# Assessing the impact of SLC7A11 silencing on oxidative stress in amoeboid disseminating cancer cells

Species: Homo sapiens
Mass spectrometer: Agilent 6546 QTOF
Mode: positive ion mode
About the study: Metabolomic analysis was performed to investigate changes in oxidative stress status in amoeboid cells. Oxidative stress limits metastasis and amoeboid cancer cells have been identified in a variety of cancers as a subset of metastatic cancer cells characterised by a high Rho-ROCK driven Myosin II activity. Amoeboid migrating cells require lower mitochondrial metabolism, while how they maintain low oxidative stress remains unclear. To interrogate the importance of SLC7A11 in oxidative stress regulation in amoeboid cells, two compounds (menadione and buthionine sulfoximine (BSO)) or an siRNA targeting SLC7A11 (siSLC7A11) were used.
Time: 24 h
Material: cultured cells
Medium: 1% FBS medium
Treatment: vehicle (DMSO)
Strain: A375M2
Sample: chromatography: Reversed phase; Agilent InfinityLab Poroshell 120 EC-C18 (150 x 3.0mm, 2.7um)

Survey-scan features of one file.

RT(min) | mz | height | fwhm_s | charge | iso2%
9.18 | 363.160 | 1.2e4 | 7 | - | -
9.18 | 662.149 | 5.3e3 | 6 | - | -
9.18 | 1404.887 | 5.3e3 | 8 | 1 | -
9.19 | 521.304 | 1.2e4 | 5 | - | -
9.19 | 183.014 | 7.4e3 | 18 | - | -
9.19 | 124.042 | 5.9e3 | 19 | - | -
9.21 | 198.951 | 2.8e4 | 65 | - | -
9.21 | 333.070 | 7.8e3 | 17 | - | -
9.21 | 193.093 | 6.0e3 | 6 | - | -
9.21 | 222.124 | 6.0e3 | 8 | - | -
9.21 | 1209.764 | 5.5e3 | 11 | 1 | -
9.23 | 521.035 | 2.0e4 | 7 | 1 | 13
9.23 | 265.101 | 2.0e4 | 15 | 1 | -
9.23 | 686.070 | 1.4e4 | 7 | 1 | -
9.23 | 363.990 | 1.3e4 | 17 | - | -
9.23 | 124.060 | 9.8e3 | 19 | - | -
9.23 | 718.975 | 6.1e3 | 7 | - | -
9.23 | 659.173 | 6.0e3 | 6 | - | -
9.23 | 108.055 | 5.7e3 | 5 | - | -
9.23 | 174.022 | 5.6e3 | 23 | - | -
9.23 | 605.385 | 5.5e3 | 12 | 2 | -
9.23 | 510.113 | 5.3e3 | 7 | - | -
9.23 | 279.132 | 5.3e3 | 7 | - | -
9.23 | 612.190 | 5.0e3 | 11 | - | -
9.23 | 224.113 | 4.9e3 | 14 | - | -
9.24 | 472.154 | 2.2e4 | 7 | - | -
9.24 | 681.167 | 2.1e4 | 8 | 1 | -
9.24 | 419.772 | 1.8e4 | 5 | 2 | -
9.24 | 134.059 | 1.7e4 | 7 | - | -
9.24 | 119.048 | 1.4e4 | 7 | - | -
9.24 | 664.093 | 1.4e4 | 7 | 1 | -
9.24 | 631.187 | 1.2e4 | 7 | - | -
9.24 | 147.043 | 1.1e4 | 7 | - | -
9.24 | 329.120 | 9.5e3 | 7 | - | -
9.24 | 120.043 | 8.8e3 | 6 | - | -
9.24 | 492.093 | 7.6e3 | 15 | - | -
9.24 | 543.016 | 7.4e3 | 7 | - | -
9.24 | 675.151 | 6.6e3 | 7 | 1 | -
9.24 | 494.139 | 6.6e3 | 6 | - | -
9.24 | 845.096 | 6.5e3 | 7 | - | -
9.24 | 708.054 | 6.5e3 | 7 | - | -
9.24 | 505.058 | 6.3e3 | 6 | - | -
9.24 | 105.044 | 6.3e3 | 8 | - | -
9.24 | 120.080 | 6.3e3 | 17 | - | -
9.24 | 653.165 | 6.1e3 | 6 | - | -
9.24 | 696.998 | 5.6e3 | 7 | - | -
9.24 | 241.083 | 5.1e3 | 16 | - | -
9.24 | 844.229 | 4.9e3 | 5 | - | -
9.24 | 867.081 | 4.9e3 | 7 | - | -
9.26 | 343.985 | 2.0e4 | 17 | 1 | -
9.26 | 145.067 | 1.9e4 | 14 | - | -
9.26 | 144.072 | 1.6e4 | 16 | - | -
9.26 | 311.155 | 1.3e4 | 6 | - | -
9.26 | 516.129 | 1.2e4 | 6 | - | -
9.26 | 312.092 | 1.0e4 | 14 | - | -
9.26 | 142.014 | 7.9e3 | 17 | - | -
9.26 | 254.064 | 5.6e3 | 15 | - | -
9.26 | 840.190 | 5.3e3 | 8 | - | -
9.28 | 846.207 | 1.4e4 | 9 | 1 | -
9.28 | 621.862 | 8.7e3 | 16 | - | -
9.28 | 192.032 | 7.1e3 | 16 | - | -
9.28 | 356.142 | 6.9e3 | 9 | - | -
9.28 | 1011.246 | 6.7e3 | 6 | 1 | -
9.28 | 710.023 | 6.1e3 | 15 | - | -
9.28 | 378.123 | 5.4e3 | 10 | - | -
9.29 | 127.065 | 2.0e4 | 16 | - | -
9.29 | 100.027 | 1.5e4 | 18 | - | -
9.29 | 434.842 | 1.1e4 | 64 | - | -
9.29 | 396.894 | 1.0e4 | 17 | - | -
9.29 | 456.824 | 7.4e3 | 27 | - | -
9.29 | 409.180 | 7.2e3 | 5 | - | -
9.29 | 328.065 | 6.8e3 | 14 | - | -
9.29 | 720.945 | 5.0e3 | 14 | - | -
9.31 | 329.061 | 3.0e4 | 14 | 1 | -
9.31 | 100.010 | 2.9e4 | 16 | - | -
9.31 | 682.035 | 2.2e4 | 14 | 1 | -
9.31 | 363.979 | 1.8e4 | 17 | 1 | -
9.31 | 167.058 | 9.8e3 | 15 | - | -
9.31 | 533.936 | 8.2e3 | 12 | - | -
9.31 | 303.060 | 8.2e3 | 17 | - | -
9.31 | 253.540 | 8.1e3 | 14 | - | -
9.31 | 668.044 | 7.2e3 | 14 | - | -
9.31 | 336.053 | 6.6e3 | 15 | - | -
9.31 | 531.005 | 6.6e3 | 10 | - | -
9.31 | 457.262 | 6.2e3 | 8 | - | -
9.31 | 524.992 | 6.2e3 | 15 | - | -
9.31 | 593.862 | 6.2e3 | 18 | - | -
9.31 | 524.018 | 5.2e3 | 13 | - | -
9.31 | 463.796 | 5.0e3 | 7 | - | -
9.33 | 490.095 | 3.2e4 | 15 | 1 | -
9.33 | 204.002 | 3.2e4 | 14 | - | -
9.33 | 341.996 | 2.8e4 | 16 | 1 | -
9.33 | 848.183 | 2.8e4 | 7 | 1 | -
9.33 | 523.005 | 2.7e4 | 15 | 1 | 23
9.33 | 331.085 | 2.0e4 | 14 | 1 | -
9.33 | 577.898 | 1.4e4 | 16 | - | -
9.33 | 714.940 | 1.3e4 | 14 | 1 | -
9.33 | 369.041 | 1.3e4 | 8 | - | -
9.33 | 555.915 | 1.3e4 | 16 | - | -
9.33 | 287.083 | 1.1e4 | 16 | - | -
9.33 | 571.882 | 1.0e4 | 13 | - | -
9.33 | 704.011 | 1.0e4 | 17 | - | -
9.33 | 534.079 | 9.7e3 | 7 | - | -
9.33 | 758.901 | 9.1e3 | 9 | - | -
9.33 | 474.117 | 8.4e3 | 13 | - | -
9.33 | 842.167 | 7.5e3 | 15 | 1 | -
9.33 | 719.981 | 6.6e3 | 17 | - | -
9.33 | 341.040 | 6.6e3 | 13 | - | -
9.33 | 1013.221 | 6.2e3 | 5 | - | -
9.33 | 752.887 | 5.5e3 | 14 | - | -
9.33 | 699.117 | 5.5e3 | 5 | - | -
9.33 | 632.785 | 5.1e3 | 14 | - | -
9.33 | 1013.236 | 5.0e3 | 4 | - | -
9.33 | 802.870 | 5.0e3 | 11 | - | -
9.33 | 609.831 | 5.0e3 | 16 | - | -
9.34 | 401.937 | 2.5e4 | 18 | 1 | -
9.34 | 496.112 | 2.4e4 | 15 | 1 | 19
9.34 | 677.128 | 2.4e4 | 15 | 1 | -
9.34 | 544.992 | 2.3e4 | 16 | 1 | -
9.34 | 566.975 | 1.9e4 | 17 | - | -
9.34 | 182.020 | 1.8e4 | 18 | - | -
9.34 | 452.148 | 1.7e4 | 14 | 1 | -
9.34 | 365.967 | 1.5e4 | 17 | - | -
9.34 | 661.150 | 1.4e4 | 15 | 1 | 27
9.34 | 407.954 | 1.4e4 | 17 | - | -
9.34 | 599.880 | 1.2e4 | 16 | - | -
9.34 | 736.919 | 1.1e4 | 12 | 1 | -
9.34 | 926.588 | 1.1e4 | 7 | 1 | -
9.34 | 732.014 | 9.9e3 | 8 | 1 | -
9.34 | 560.959 | 9.3e3 | 16 | - | -
9.34 | 418.877 | 8.6e3 | 19 | - | -
9.34 | 572.992 | 7.9e3 | 17 | - | -
9.34 | 150.074 | 6.9e3 | 15 | - | -
9.34 | 189.041 | 6.7e3 | 15 | - | -
9.34 | 780.882 | 6.3e3 | 15 | - | -
9.34 | 786.900 | 5.9e3 | 15 | - | -
9.34 | 155.153 | 5.3e3 | 7 | - | -
9.34 | 101.011 | 5.3e3 | 15 | - | -
9.34 | 550.998 | 5.1e3 | 16 | - | -
9.34 | 363.020 | 4.8e3 | 14 | - | -
9.36 | 385.971 | 2.1e4 | 17 | - | -
9.36 | 242.915 | 2.0e4 | 18 | - | -
9.36 | 102.090 | 1.3e4 | 7 | - | -
9.36 | 671.110 | 1.1e4 | 16 | 1 | -
9.36 | 655.134 | 9.1e3 | 16 | 1 | -
9.36 | 725.997 | 8.4e3 | 17 | - | -
9.36 | 344.041 | 7.2e3 | 16 | - | -
9.36 | 348.114 | 6.5e3 | 6 | - | -
9.36 | 352.506 | 6.1e3 | 10 | - | -
9.36 | 738.029 | 5.0e3 | 17 | - | -
9.38 | 143.996 | 1.1e4 | 19 | - | -
9.38 | 112.977 | 1.1e4 | 18 | - | -
9.38 | 637.184 | 7.5e3 | 10 | 1 | -
9.39 | 114.090 | 1.4e4 | 10 | - | -
9.39 | 406.168 | 6.8e3 | 5 | - | -
9.39 | 399.124 | 6.3e3 | 6 | - | -
9.41 | 377.142 | 5.9e3 | 6 | - | -
9.43 | 615.203 | 1.6e4 | 8 | - | -
9.43 | 278.184 | 1.2e4 | 6 | - | -
9.43 | 298.868 | 8.8e3 | 7 | - | -
9.43 | 180.929 | 8.7e3 | 8 | - | -
9.43 | 441.328 | 8.4e3 | 5 | - | -
9.43 | 126.935 | 7.7e3 | 5 | - | -
9.44 | 982.576 | 3.2e4 | 5 | 1 | 19
9.44 | 351.090 | 1.6e4 | 8 | 1 | -
9.44 | 491.792 | 1.2e4 | 5 | 2 | -
9.44 | 407.185 | 1.2e4 | 7 | - | -
9.44 | 214.926 | 1.0e4 | 13 | - | -
9.44 | 187.095 | 8.5e3 | 6 | - | -
9.44 | 339.200 | 8.4e3 | 4 | - | -
9.44 | 739.186 | 6.3e3 | 8 | - | -
9.44 | 117.930 | 6.1e3 | 8 | - | -
9.44 | 530.339 | 5.4e3 | 5 | - | -
9.44 | 558.981 | 5.4e3 | 16 | - | -
9.46 | 311.155 | 3.0e4 | 5 | - | -
9.46 | 1026.603 | 2.0e4 | 6 | 1 | 23
9.46 | 521.035 | 1.3e4 | 7 | 1 | -
9.46 | 249.155 | 1.2e4 | 11 | - | -
9.46 | 171.125 | 1.0e4 | 4 | - | -
9.46 | 729.411 | 6.4e3 | 8 | - | -
9.46 | 543.014 | 5.9e3 | 5 | - | -
9.46 | 162.090 | 5.9e3 | 4 | - | -
9.46 | 954.073 | 5.2e3 | 13 | - | -
9.48 | 119.048 | 2.1e4 | 6 | 1 | -
9.48 | 635.227 | 1.8e4 | 5 | - | -
9.48 | 372.119 | 1.6e4 | 7 | - | -
9.48 | 345.077 | 1.1e4 | 7 | - | -
9.48 | 513.805 | 1.0e4 | 5 | - | -
9.48 | 106.064 | 9.8e3 | 5 | - | -
9.48 | 251.101 | 9.6e3 | 6 | - | -
9.48 | 279.131 | 9.5e3 | 5 | - | -
9.48 | 108.055 | 8.7e3 | 6 | - | -
9.48 | 105.044 | 7.8e3 | 6 | - | -
9.48 | 590.207 | 7.7e3 | 10 | - | -
9.48 | 146.059 | 7.6e3 | 6 | - | -
9.48 | 118.064 | 6.2e3 | 7 | - | -
9.48 | 391.078 | 5.8e3 | 4 | - | -
9.49 | 696.533 | 1.7e4 | 5 | 1 | -
9.49 | 120.043 | 1.6e4 | 7 | - | -
9.49 | 902.248 | 1.2e4 | 6 | 1 | -
